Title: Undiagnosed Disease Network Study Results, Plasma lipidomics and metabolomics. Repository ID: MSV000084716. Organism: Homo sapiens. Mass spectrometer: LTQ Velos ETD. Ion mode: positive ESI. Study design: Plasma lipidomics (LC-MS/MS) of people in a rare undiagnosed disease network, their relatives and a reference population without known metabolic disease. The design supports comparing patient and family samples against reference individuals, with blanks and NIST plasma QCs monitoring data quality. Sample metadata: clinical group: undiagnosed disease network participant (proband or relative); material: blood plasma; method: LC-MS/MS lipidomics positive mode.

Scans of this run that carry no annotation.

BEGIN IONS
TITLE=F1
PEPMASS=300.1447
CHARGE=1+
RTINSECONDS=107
283.0529 100
282.0594 66
256.0982 8
254.0928 13
253.2098 13
248.1678 6
242.1143 5
240.9109 8
240.0898 7
216.2137 13
215.0641 7
210.9977 6
207.1482 9
193.1175 9
189.2070 11
164.8591 12
113.0555 5
72.0885 5
END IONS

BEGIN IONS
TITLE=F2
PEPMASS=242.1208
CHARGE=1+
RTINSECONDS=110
225.9554 6
225.2394 74
224.0748 100
201.9646 6
201.0230 20
200.1931 33
196.1830 16
183.8814 10
183.0817 8
182.1659 72
181.0706 15
171.1837 7
146.0747 8
141.9221 5
125.0925 11
111.9888 7
111.1117 17
95.0891 9
END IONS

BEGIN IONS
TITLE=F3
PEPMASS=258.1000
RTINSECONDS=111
243.7764 10
241.0493 100
240.0131 47
230.2107 11
216.9516 5
216.1324 9
215.0170 9
214.1723 12
198.0776 10
196.1460 8
194.9307 10
194.1552 5
186.2360 6
169.9156 7
154.1820 5
127.9529 8
99.0275 65
85.0714 6
END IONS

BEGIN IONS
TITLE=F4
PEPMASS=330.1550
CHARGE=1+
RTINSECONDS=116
314.1874 5
313.0460 27
312.0453 20
295.2198 10
288.2076 5
272.1668 10
271.1452 7
270.1279 6
266.9391 6
258.1607 6
256.3004 5
254.0766 9
253.1505 4
207.0238 100
189.1086 4
187.1492 7
186.0335 30
145.1456 9
END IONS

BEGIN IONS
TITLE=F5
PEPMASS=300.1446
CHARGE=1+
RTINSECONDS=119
283.1017 100
282.2076 50
271.1448 4
268.3010 5
265.7976 4
265.1122 3
254.2581 6
240.1911 7
232.7805 5
229.2131 6
193.1893 6
187.0336 6
168.0129 5
156.0960 6
137.1195 7
110.0233 7
106.0207 3
74.0613 6
END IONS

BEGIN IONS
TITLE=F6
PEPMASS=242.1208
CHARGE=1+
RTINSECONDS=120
225.0639 76
224.1809 100
207.0585 7
201.1298 8
184.0938 9
183.1042 8
182.1350 25
170.1604 3
166.1060 4
161.8420 3
151.9278 4
149.1248 5
141.0513 5
124.1092 7
122.9107 6
83.0862 3
END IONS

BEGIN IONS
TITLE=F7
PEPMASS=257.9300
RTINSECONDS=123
247.8402 7
241.2319 95
240.2734 69
239.0243 100
226.1736 18
225.1165 16
216.9908 14
212.1720 35
202.1120 10
186.0741 16
154.0899 8
135.0113 6
117.0663 6
98.9902 40
97.9204 13
95.0210 7
86.0356 9
59.0622 7
END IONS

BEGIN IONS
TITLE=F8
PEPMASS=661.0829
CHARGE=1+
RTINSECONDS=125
615.0350 9
604.1376 4
603.1037 11
599.0629 11
571.0566 4
552.9857 47
541.9816 7
541.0687 47
528.9973 10
527.9807 100
527.1550 11
503.1084 6
501.9883 12
482.0828 4
469.9735 4
456.1011 5
292.9735 52
160.0372 4
END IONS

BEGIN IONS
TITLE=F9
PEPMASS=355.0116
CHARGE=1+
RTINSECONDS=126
338.2155 3
337.1580 68
323.1906 4
311.0435 33
309.7127 4
309.0606 100
297.3538 5
295.0654 60
293.0315 48
265.1837 2
247.2025 14
239.0280 12
205.0861 3
END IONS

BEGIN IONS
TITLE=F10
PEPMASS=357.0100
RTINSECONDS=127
357.0090 100
338.9975 2
313.0186 1
311.0033 15
310.0090 1
296.9876 16
295.9944 1
295.0090 1
267.0132 3
252.9978 2
247.0927 10
240.9982 1
160.0597 1
143.0817 2
END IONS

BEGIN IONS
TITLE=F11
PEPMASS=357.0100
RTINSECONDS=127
340.1394 11
339.0266 61
338.0695 11
313.0714 24
312.0372 7
310.9724 100
298.0056 10
296.9809 44
296.1231 13
294.9713 30
266.9853 2
247.0854 14
241.2041 2
229.2031 2
199.1213 3
185.9359 2
END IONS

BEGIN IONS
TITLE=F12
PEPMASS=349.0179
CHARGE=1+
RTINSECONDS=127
349.0181 100
305.0284 96
261.0385 54
259.0228 20
246.0148 4
245.0075 3
243.0411 4
233.0436 25
233.0073 5
219.0278 4
217.0482 2
215.0330 44
207.9751 3
201.0175 3
199.0492 9
189.9648 4
187.0014 6
171.0430 4
END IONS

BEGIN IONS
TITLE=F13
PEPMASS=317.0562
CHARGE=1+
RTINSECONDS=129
299.9037 8
299.0038 84
290.0396 3
288.9996 40
275.8154 2
272.0351 9
271.0429 100
256.1693 4
254.1169 2
END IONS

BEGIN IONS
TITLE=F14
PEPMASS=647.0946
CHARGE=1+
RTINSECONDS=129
630.3145 10
629.1543 70
615.3431 13
601.9966 5
601.0563 30
589.0460 8
557.2124 15
547.3452 8
540.0242 10
539.0024 100
527.0623 7
495.0609 10
355.0843 6
341.0161 6
335.0929 6
331.0947 24
287.1051 8
225.0454 6
END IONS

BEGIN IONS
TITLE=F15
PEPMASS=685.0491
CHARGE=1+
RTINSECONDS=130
668.1340 20
667.1189 52
665.2704 5
642.2899 7
641.1827 19
640.1416 13
639.0054 100
623.1428 4
595.0389 5
578.0856 13
576.9736 45
565.0105 28
564.1490 5
552.0515 6
429.9155 8
394.0275 4
371.2567 6
331.1117 10
END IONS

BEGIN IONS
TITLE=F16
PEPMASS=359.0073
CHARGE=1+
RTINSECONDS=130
342.1008 23
341.0124 100
340.4024 12
339.0860 9
315.1152 16
314.0490 13
312.9420 88
312.0479 11
301.1119 4
298.9571 66
297.9207 9
297.0658 44
296.0496 4
269.0779 5
247.1063 27
243.1014 4
228.9863 11
201.1080 4
END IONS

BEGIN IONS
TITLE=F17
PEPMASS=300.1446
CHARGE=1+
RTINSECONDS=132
283.0321 46
281.9980 83
272.0044 27
268.0680 5
265.0512 10
257.9712 5
256.0013 100
254.8603 7
242.1634 12
240.0194 11
239.1838 5
227.9910 11
223.0531 5
212.0930 5
169.9922 6
168.0442 17
128.0202 5
113.9661 6
END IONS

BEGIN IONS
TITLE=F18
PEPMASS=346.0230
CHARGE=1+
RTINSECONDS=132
346.0208 90
328.0102 10
302.0323 63
285.9995 15
284.0203 31
258.0292 100
243.0065 26
242.0100 16
232.0619 12
229.9985 9
214.0519 55
212.0242 16
199.0169 14
196.0405 10
186.0456 13
168.0346 8
115.1230 9
112.0995 42
END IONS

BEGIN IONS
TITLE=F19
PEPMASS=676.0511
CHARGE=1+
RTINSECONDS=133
676.0574 100
632.0579 10
588.0677 14
573.0448 44
544.0779 22
543.0209 15
529.0543 20
504.0226 23
486.0125 100
485.0642 26
456.0987 17
442.0227 24
441.0743 20
429.0150 10
402.9752 18
384.9644 19
331.0453 64
287.0555 21
END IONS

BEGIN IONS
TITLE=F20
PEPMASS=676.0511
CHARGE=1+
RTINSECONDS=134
659.2131 2
657.9753 3
641.3989 2
631.9598 100
613.9175 10
588.0197 25
570.0705 8
544.0101 16
526.0853 5
500.0148 5
481.9826 9
456.0162 19
END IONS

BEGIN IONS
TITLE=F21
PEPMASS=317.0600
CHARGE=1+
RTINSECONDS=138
317.0572 100
299.0458 5
289.0615 16
271.0512 5
258.0769 1
231.0565 1
183.0463 1
182.0427 1
END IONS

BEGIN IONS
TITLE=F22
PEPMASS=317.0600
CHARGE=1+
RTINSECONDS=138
300.0440 19
299.0771 100
298.2387 29
290.2069 3
289.1644 30
286.2199 4
285.0647 3
282.2301 3
272.2697 15
270.9854 94
257.1880 4
227.1785 7
219.2108 9
162.2092 6
160.2036 5
151.0061 10
145.0216 4
113.0553 5
END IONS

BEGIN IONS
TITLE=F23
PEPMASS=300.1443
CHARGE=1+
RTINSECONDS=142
283.9981 3
283.1933 100
282.1733 15
272.2647 5
271.1682 3
268.1516 3
264.2373 2
258.2813 2
256.2335 3
254.1901 6
240.2566 3
160.0976 2
139.1065 2
98.0548 2
END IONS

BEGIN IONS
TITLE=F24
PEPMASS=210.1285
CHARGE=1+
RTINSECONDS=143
193.1022 47
192.0961 100
191.0899 28
164.1234 3
163.1173 3
151.0917 7
150.0854 16
149.0792 5
148.1060 3
END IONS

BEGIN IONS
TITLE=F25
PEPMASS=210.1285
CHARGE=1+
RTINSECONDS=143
193.0412 50
192.0588 100
191.0577 29
END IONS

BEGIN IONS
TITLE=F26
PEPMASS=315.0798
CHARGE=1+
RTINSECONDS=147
300.7001 4
298.1611 28
297.1856 100
287.0840 21
283.0360 14
273.2752 9
270.9496 6
269.1107 19
256.0911 6
255.1540 17
254.2093 76
251.3091 6
240.2955 7
219.1212 12
187.1204 24
178.1843 6
168.0942 5
137.0399 7
END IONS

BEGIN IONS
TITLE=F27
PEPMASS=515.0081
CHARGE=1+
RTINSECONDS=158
268.9988 48
186.9956 100
104.9922 34
END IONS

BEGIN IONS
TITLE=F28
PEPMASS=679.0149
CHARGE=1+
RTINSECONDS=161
350.9185 5
268.9988 100
268.9185 4
186.9956 47
104.9921 12
END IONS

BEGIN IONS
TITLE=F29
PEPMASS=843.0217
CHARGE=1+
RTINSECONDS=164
760.8336 40
678.8618 100
677.5447 4
596.8199 9
514.9025 28
432.8802 3
END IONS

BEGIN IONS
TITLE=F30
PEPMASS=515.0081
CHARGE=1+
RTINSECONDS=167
268.9990 48
186.9957 100
104.9923 34
END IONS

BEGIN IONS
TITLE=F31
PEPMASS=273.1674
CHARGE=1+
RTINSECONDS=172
255.2791 100
241.0816 11
231.1859 28
227.2770 27
215.1966 20
209.1138 11
205.0172 10
191.0609 33
170.8781 22
167.0500 12
165.1075 39
160.9237 14
149.8907 14
146.9710 11
144.9952 10
139.0960 12
138.1686 10
133.0406 52
END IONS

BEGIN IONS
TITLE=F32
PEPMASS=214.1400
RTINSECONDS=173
197.0988 100
196.1921 71
186.1710 8
185.1697 3
179.0943 32
168.1364 5
161.1416 27
158.1332 36
130.1139 2
126.1572 4
116.0212 3
115.1321 9
108.0276 4
97.1259 3
88.0674 6
END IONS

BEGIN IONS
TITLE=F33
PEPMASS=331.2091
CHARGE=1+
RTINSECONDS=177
314.2446 22
313.1941 100
295.3575 12
289.2023 11
287.1879 53
283.0122 12
275.1451 11
271.1407 21
269.1789 11
255.0168 10
253.1142 16
231.2715 12
208.0631 29
195.0844 25
186.9228 12
185.8613 17
181.0574 14
122.9264 12
END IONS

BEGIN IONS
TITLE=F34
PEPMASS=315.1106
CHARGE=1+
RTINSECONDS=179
298.2399 8
297.2016 32
287.2278 9
283.1732 20
279.2443 11
274.2242 5
273.3058 8
269.1216 21
256.1433 44
255.1799 100
254.2350 53
227.1111 5
215.9669 5
196.0356 7
187.1448 18
164.8362 33
153.0928 6
85.0310 18
END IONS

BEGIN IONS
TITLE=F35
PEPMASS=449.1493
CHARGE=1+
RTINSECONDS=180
449.1468 14
393.0866 100
337.0240 53
328.8340 5
260.9927 11
END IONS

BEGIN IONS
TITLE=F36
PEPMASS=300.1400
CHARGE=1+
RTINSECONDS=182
284.0068 5
283.0617 100
282.0666 41
271.0096 4
270.0356 4
268.0140 6
266.1151 4
259.2430 6
258.1993 12
226.0906 13
210.1567 4
203.0243 17
198.0916 7
180.9234 12
168.0861 25
164.9215 19
104.1330 4
71.9920 5
END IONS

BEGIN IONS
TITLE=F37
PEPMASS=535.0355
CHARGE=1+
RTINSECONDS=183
535.0360 36
489.0299 2
349.9840 6
348.9765 100
347.9690 24
313.9814 2
302.9888 32
301.9810 31
293.9582 30
276.9319 3
188.0743 61
144.0844 8
142.0688 3
END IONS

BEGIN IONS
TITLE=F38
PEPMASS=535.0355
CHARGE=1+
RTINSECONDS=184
517.2991 4
491.9740 5
491.0620 16
489.0337 16
475.1974 3
463.9747 15
420.0270 2
350.0092 8
349.1146 3
347.9554 100
314.0154 3
301.9976 26
293.9559 5
188.0493 88
142.0132 5
END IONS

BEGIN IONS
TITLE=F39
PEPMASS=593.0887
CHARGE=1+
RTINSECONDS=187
535.0356 100
349.9840 5
348.9763 28
347.9686 17
302.9877 2
301.9805 9
293.9580 8
188.0741 36
144.0844 3
END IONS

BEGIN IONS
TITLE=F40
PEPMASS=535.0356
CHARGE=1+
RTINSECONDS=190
535.0360 34
489.0301 2
349.9839 7
348.9764 100
347.9687 24
302.9886 30
301.9807 30
293.9581 26
276.9313 3
188.0741 61
144.0843 8
142.0686 2
END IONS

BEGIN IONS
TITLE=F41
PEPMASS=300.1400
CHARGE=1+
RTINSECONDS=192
283.1367 57
282.1778 37
263.9630 3
242.0712 7
240.9991 100
236.2839 4
223.0828 3
213.1047 4
211.1442 5
208.1691 3
202.0272 4
200.1936 5
182.1780 6
164.9608 4
121.0165 3
114.0907 4
110.0136 5
99.0022 40
END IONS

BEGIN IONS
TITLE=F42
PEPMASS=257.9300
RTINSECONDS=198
241.1638 97
240.1986 100
238.9289 18
230.1723 11
216.2011 32
215.1030 21
199.9510 14
198.1612 20
197.1063 7
186.0309 7
183.2171 31
169.0353 7
160.0977 12
158.1904 15
146.0347 12
122.1650 15
111.1324 7
99.0533 11
END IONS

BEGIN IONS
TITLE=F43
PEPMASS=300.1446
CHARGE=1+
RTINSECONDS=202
283.1293 100
282.1861 66
272.1718 6
268.2669 6
265.0626 9
258.2914 10
256.2037 5
242.1861 7
241.2000 9
239.0322 5
238.2529 17
230.1412 7
212.1344 18
165.0025 12
159.1587 8
157.1801 6
114.1127 17
86.0784 10
END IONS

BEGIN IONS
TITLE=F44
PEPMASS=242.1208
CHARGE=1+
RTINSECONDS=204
225.2374 57
224.1007 100
207.2613 8
206.0431 5
201.1656 7
199.8483 9
198.0738 10
185.9971 7
183.1533 14
182.0366 8
167.0858 6
163.1392 8
154.1461 8
152.1108 6
123.0588 16
111.0090 9
101.9794 7
99.1003 8
END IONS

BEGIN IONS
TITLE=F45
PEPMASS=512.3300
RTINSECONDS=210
512.3348 57
494.3247 10
431.7874 4
184.0735 100
104.1069 29
END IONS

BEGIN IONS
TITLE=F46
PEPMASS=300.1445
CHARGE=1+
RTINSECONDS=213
283.1198 100
282.0987 75
272.2167 22
265.1826 11
264.2100 13
256.1363 12
254.1910 12
246.2202 6
240.9697 11
238.0338 6
236.9955 8
225.2224 5
223.1144 8
219.2494 7
216.1347 8
215.0227 6
168.0030 16
155.0177 6
END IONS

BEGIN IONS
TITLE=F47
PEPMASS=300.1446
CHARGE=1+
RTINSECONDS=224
283.1477 100
282.2425 51
272.1733 4
265.2056 23
264.2589 5
258.1778 4
256.2408 17
247.0113 4
242.1647 6
241.1806 8
237.1640 6
225.0938 4
181.1753 4
170.1100 6
168.0855 4
125.0103 5
121.0597 4
120.0046 7
END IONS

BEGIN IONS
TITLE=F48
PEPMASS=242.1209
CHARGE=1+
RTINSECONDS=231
225.0733 22
224.1191 100
210.2325 6
207.1626 12
206.2365 10
205.2611 8
201.0040 17
200.0855 8
196.1755 3
181.8671 34
171.2056 4
138.0448 9
136.0283 7
123.1018 5
111.0163 3
106.0275 7
99.9585 4
81.1148 4
END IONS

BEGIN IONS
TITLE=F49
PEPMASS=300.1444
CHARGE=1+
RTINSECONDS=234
283.2223 100
282.3140 53
270.1064 3
268.1205 6
260.2686 5
250.1877 3
237.2461 2
236.2538 2
225.2545 4
224.2821 4
212.2124 3
195.1684 2
132.1295 3
END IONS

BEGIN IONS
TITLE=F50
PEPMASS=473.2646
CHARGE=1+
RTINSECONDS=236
409.1747 100
393.7982 12
392.7953 14
371.1627 53
357.1475 33
332.6908 8
298.3299 8
267.1200 9
217.7493 10
164.9305 11
157.8746 7
119.0864 16
91.8977 7
END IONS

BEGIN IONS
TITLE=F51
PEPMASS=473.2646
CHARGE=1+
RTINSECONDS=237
456.3303 35
455.3037 100
437.4112 17
431.7966 20
427.4543 10
417.3207 15
415.1438 25
414.0285 14
413.1664 22
412.4942 12
411.2539 9
409.3198 20
399.3302 9
375.1662 9
371.1721 38
353.2355 10
313.0717 11
195.0574 10
END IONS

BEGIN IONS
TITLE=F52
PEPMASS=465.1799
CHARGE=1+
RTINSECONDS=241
447.1608 3
433.1038 100
409.0275 49
387.1308 63
377.0976 3
331.1049 5
END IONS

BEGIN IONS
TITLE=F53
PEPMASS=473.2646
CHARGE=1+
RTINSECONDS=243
409.1751 72
371.1626 100
357.1469 49
344.0339 25
282.9798 27
281.2520 25
271.7805 24
109.0003 28
END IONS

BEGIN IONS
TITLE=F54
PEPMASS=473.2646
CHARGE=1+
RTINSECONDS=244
464.1901 8
456.2139 19
455.1544 100
441.2661 14
437.1663 24
417.1186 20
415.1471 13
413.1335 18
410.1146 10
409.1838 17
399.1716 15
374.9141 24
371.1499 19
355.0470 8
283.1939 11
269.0657 10
266.8551 8
211.1183 18
END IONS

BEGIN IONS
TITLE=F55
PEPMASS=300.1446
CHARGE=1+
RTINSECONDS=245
283.1983 100
282.2188 40
268.3168 5
264.9566 3
264.3085 2
242.1969 17
241.0086 5
230.1879 6
225.7960 5
215.2045 3
203.1262 3
200.0339 4
184.9828 5
181.2214 3
168.0823 8
141.1561 4
123.0168 3
95.1309 3
END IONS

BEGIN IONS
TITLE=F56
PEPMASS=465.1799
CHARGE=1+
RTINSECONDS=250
433.1439 100
409.1218 38
408.2753 4
387.1844 64
377.0744 3
331.1814 5
END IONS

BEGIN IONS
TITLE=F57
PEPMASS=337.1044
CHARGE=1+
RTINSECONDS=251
320.2036 11
319.2078 100
317.9950 11
305.1863 5
302.3548 5
301.1630 42
299.1695 5
295.1866 9
291.3013 6
278.7939 11
277.1465 21
267.1260 5
249.1199 7
241.1702 5
239.1250 9
187.1339 4
144.9391 5
109.1020 4
END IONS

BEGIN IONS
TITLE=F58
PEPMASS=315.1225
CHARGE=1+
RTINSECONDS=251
297.1519 6
254.2117 100
223.0382 6
216.8976 8
187.1120 40
164.9301 40
146.1232 5
END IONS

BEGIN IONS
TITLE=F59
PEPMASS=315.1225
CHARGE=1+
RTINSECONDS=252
297.1903 58
283.2109 6
279.1186 9
273.1233 16
269.1221 22
267.2642 8
259.2777 8
257.2056 15
255.1690 27
254.2305 100
227.1163 8
217.0824 12
187.1430 39
181.9500 9
179.1241 7
165.0468 20
149.0712 19
125.9612 7
END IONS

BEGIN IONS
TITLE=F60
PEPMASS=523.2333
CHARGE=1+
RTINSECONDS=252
481.5464 8
465.1788 14
460.8184 100
442.8085 66
433.1559 13
410.8050 9
394.9799 8
387.1941 16
380.8593 11
362.8416 38
273.3036 9
249.8008 10
190.0832 9
167.1547 9
149.1812 7
END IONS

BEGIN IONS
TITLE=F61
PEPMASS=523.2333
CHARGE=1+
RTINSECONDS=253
505.2547 12
504.5595 5
487.1248 5
478.1604 2
465.1151 100
463.8462 4
463.0504 15
460.8757 2
424.9329 6
423.3751 2
403.1546 6
377.1949 3
349.2081 3
348.2514 4
319.0959 3
256.2375 3
236.2509 2
229.1001 3
END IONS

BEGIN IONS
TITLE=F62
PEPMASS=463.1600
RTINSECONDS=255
463.1646 36
407.1023 100
351.0396 21
275.0081 17
END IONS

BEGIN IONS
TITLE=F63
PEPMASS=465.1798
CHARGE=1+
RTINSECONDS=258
433.1136 100
409.1028 45
408.2562 5
387.1512 64
377.0634 3
331.0927 4
END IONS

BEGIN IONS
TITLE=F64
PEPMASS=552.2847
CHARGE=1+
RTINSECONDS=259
546.6785 4
540.9881 6
535.1862 8
534.4196 24
533.4178 7
517.2283 6
516.5047 4
493.4462 5
492.4679 3
478.2096 3
465.1473 100
455.0439 3
454.0255 8
432.0740 3
351.0549 3
327.1996 13
283.1349 6
194.9003 3
END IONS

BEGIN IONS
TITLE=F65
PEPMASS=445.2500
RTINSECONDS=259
445.2442 100
402.8372 12
364.8369 30
341.1272 7
284.8705 35
260.9153 7
257.0266 8
192.0605 6
187.1415 7
162.8519 6
107.0531 8
END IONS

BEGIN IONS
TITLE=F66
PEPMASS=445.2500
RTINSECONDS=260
436.8346 14
429.0748 100
428.0334 34
427.3407 65
426.7338 14
415.2977 6
409.1276 12
389.1949 6
387.2545 23
384.8998 14
371.2681 8
367.1273 5
362.9204 6
346.8620 14
341.0690 8
333.2608 8
325.0862 7
255.1414 8
END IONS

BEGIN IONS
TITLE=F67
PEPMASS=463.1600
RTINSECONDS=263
463.1649 25
407.1024 100
351.0397 20
275.0083 12
END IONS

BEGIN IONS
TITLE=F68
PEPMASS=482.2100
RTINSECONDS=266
470.7749 29
465.1732 67
462.4977 27
409.1069 99
402.8330 100
289.9177 29
225.8515 28
180.1454 35
157.1215 31
132.0138 29
98.0740 26
95.1036 29
END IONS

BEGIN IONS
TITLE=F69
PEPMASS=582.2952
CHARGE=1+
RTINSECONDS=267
495.1915 100
493.5034 10
445.1169 11
439.1298 47
369.1815 18
279.8407 8
276.7443 11
217.9967 9
195.0350 9
176.0120 8
116.1566 11
END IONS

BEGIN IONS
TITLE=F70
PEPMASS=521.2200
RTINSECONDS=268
504.2516 30
503.3946 100
502.4372 69
485.1917 43
467.2796 11
465.1730 12
463.1892 10
461.0212 25
452.2702 9
433.3293 9
422.7799 11
413.9332 9
371.2497 27
347.2173 68
311.3680 9
303.2232 16
279.2275 13
207.1847 8
END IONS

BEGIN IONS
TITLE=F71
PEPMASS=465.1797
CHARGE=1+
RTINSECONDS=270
433.0917 100
409.0886 26
408.2208 3
387.1186 67
377.0345 2
331.0833 4
END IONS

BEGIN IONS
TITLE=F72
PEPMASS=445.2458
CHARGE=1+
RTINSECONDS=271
445.2429 24
436.7555 7
429.0258 100
428.1318 20
427.2416 71
409.1915 20
402.8385 15
387.1378 15
384.8962 10
383.2597 9
359.7746 12
343.0510 14
333.1461 11
295.0928 13
284.8518 10
213.0395 11
169.0635 10
123.0067 6
END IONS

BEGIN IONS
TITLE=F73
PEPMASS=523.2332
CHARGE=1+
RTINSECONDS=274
514.8547 9
512.0335 7
505.2814 40
504.4099 9
491.2251 7
486.7690 6
467.1622 10
466.0233 6
465.0874 100
463.1134 43
449.2221 12
437.9917 9
424.9293 19
403.1822 12
351.1690 6
348.2114 13
281.1933 6
277.2211 6
END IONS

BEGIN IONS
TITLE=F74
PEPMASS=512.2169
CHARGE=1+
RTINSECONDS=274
501.7017 5
494.3185 6
477.4106 6
432.7862 6
431.7869 65
426.1977 5
413.7752 15
350.2111 5
347.3374 5
280.7609 5
184.0734 100
179.7819 4
164.9299 53
148.1696 6
135.8712 5
104.1069 32
101.9443 5
END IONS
